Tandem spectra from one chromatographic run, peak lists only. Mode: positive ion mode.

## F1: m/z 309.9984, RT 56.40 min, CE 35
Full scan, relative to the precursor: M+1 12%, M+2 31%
281.9774		1000
267.8947		549
247.1067		91
246.0592		596
245.0822		56
244.0414		292
239.9255		39
225.0287		20
218.1035		25
211.2654		25
210.2096		29
209.1265		55
208.0968		56
203.9429		194
202.0588		102
180.0923		26
177.1074		57
175.1340		31

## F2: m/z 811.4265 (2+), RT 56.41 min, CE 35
1222.5686		44
1221.6140		62
1166.5244		35
1165.5610		96
1164.5636		145
1066.5110		52
1065.5105		67
994.4355		38
802.0383		36
794.0945		32
793.4860		44
792.8589		33
788.5856		104
787.8508		101
737.4194		160
736.6009		1000
727.6680		32
722.6628		130
680.9166		84
680.1129		428
666.1031		119
308.1733		32

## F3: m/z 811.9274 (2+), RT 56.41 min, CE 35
1223.5154		27
1222.5652		71
1166.6460		71
1165.6168		166
1164.6244		92
1066.4884		80
1065.4987		36
995.4612		35
802.2276		78
794.1093		96
793.2458		51
789.0885		89
788.4248		207
737.5274		412
736.8094		1000
728.0643		41
723.5197		49
722.8397		107
681.0565		175
680.2327		455
667.0969		45
666.2962		115

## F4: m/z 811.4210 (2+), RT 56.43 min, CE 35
1222.5626		44
1221.5914		69
1166.5630		34
1165.5481		102
1164.5371		148
1066.5046		47
1065.4730		68
994.3714		46
801.7330		47
794.0759		50
793.2508		81
789.0416		37
788.0671		187
737.3962		170
736.6050		1000
727.7489		43
723.0775		86
722.3803		64
681.0026		104
680.0817		488
666.5828		75
665.8295		61

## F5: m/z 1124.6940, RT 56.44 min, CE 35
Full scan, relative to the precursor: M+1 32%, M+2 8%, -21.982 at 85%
1106.6714		237
1105.6914		204
1096.6736		40
1095.6084		35
1066.6292		940
1065.6941		1000
1038.6317		34
1037.6261		37
995.7014		60
994.6321		68
899.6392		21
863.4838		24

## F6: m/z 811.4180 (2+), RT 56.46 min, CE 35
1222.5763		34
1221.5858		70
1166.6304		27
1165.6019		93
1164.5592		160
1066.4813		41
1065.5076		65
995.4875		22
994.4302		33
801.7098		50
794.0908		42
793.1637		68
788.9333		35
788.1120		168
737.4769		105
736.6321		1000
727.7036		43
723.4785		24
722.6230		125
680.5571		231
679.9107		296
666.1505		120

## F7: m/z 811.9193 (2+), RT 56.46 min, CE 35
1223.5559		35
1222.5906		76
1166.5505		80
1165.5405		178
1164.4866		82
1066.4572		75
1065.5415		42
995.4462		36
802.5034		53
794.6391		34
793.7469		100
789.0301		121
788.3441		176
737.5156		445
736.8090		1000
728.0807		68
723.5768		81
722.8104		115
681.0379		223
680.2633		500
667.0573		51
666.2507		113

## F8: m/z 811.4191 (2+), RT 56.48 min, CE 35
1222.6671		92
1221.5907		64
1165.5957		178
1164.5936		131
1066.4771		50
1065.5007		65
995.4705		41
802.0102		52
794.1537		70
793.2769		103
788.6463		166
788.0389		103
737.5428		361
736.6877		1000
727.9454		44
723.5361		48
722.8055		176
680.4345		568
679.8267		154
666.5881		110
665.7651		48
308.2362		34

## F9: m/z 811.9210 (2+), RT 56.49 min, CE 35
1223.6738		44
1222.6130		99
1221.6282		38
1166.5676		95
1165.5626		186
1164.4871		82
1067.5613		35
1066.4866		92
995.4561		44
802.2306		87
794.5395		52
793.6425		97
789.1276		131
788.3414		144
737.5545		518
736.8223		1000
728.1414		71
722.9532		162
681.0941		201
680.3109		585
666.9476		73
666.1824		126

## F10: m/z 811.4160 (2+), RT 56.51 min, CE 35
1222.5964		73
1221.5709		135
1166.6254		49
1165.5895		165
1164.5524		272
1066.5015		66
1065.4980		120
995.4044		42
994.3947		69
801.7285		89
794.1685		63
793.5244		75
792.9103		55
788.9111		58
788.0982		276
736.9956		1000
736.3472		908
727.7347		62
722.6047		185
680.8957		117
680.0735		800
666.0925		198

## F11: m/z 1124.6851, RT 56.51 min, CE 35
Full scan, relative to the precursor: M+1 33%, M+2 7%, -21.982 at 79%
1106.6320		250
1105.6649		114
1096.7095		29
1066.6243		1000
1065.6483		490
1038.6680		31
1037.7771		21
995.6694		65
994.6140		37
864.4926		25

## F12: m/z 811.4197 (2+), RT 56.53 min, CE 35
1222.5326		57
1221.5603		74
1166.5530		50
1165.6150		156
1164.5968		204
1066.5361		69
1065.5144		98
994.5115		43
802.0344		55
793.9944		107
793.1155		63
788.5765		207
787.8467		119
737.0118		1000
736.3244		724
727.7593		47
723.4240		45
722.6771		144
680.9663		137
680.1492		700
666.1537		172
308.2304		38

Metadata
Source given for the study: Brassica oleracea var. capitata
MS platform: LTQ-FT (Thermo Fisher Scientific)
Sample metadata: tissue: leaf; cultivar: Hatukoi; organism: Brassica oleracea var. capitata
Project: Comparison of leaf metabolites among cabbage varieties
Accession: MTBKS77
